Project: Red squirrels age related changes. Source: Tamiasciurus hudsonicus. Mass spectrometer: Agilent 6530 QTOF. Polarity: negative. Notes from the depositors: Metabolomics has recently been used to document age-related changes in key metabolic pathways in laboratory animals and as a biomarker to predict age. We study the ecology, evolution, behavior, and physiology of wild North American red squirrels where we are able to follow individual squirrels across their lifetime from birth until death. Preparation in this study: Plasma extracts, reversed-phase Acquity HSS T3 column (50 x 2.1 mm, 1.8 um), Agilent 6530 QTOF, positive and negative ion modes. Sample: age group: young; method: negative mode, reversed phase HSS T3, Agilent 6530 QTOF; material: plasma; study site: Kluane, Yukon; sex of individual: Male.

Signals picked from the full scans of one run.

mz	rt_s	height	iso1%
363.182	653	1.0e3	-
265.851	654	1.1e3	-
219.849	654	1.0e3	-
425.146	655	4.6e3	28
426.145	655	1.1e3	-
209.079	656	5.4e3	12
146.943	656	1.0e3	-
319.140	657	1.6e3	-
207.051	659	1.3e3	-
149.060	662	1.7e3	-
179.055	664	1.0e3	-
485.167	667	1.0e3	-
248.961	668	1.4e3	-
179.052	670	1.0e3	-
359.172	673	1.4e3	-
219.847	673	1.2e3	-
203.129	674	4.6e3	12
171.102	675	4.6e3	14
413.163	676	1.3e3	-
179.054	679	1.1e3	-
413.172	680	1.9e3	33
423.203	680	1.5e3	23
259.816	681	1.1e3	-
215.868	682	1.2e3	-
130.957	684	1.1e3	-
265.851	689	1.4e3	-
242.948	689	1.4e3	-
309.101	689	6.0e3	-
221.844	689	1.0e3	-
425.147	690	9.9e2	-
219.844	691	1.1e3	-
310.104	691	1.1e3	-
206.972	691	1.1e3	-
173.116	694	1.0e3	-
243.124	695	1.5e3	-
199.097	696	1.9e3	-
207.051	696	1.4e3	-
207.931	696	1.6e3	-
445.189	698	1.6e3	35
525.234	699	1.5e3	37
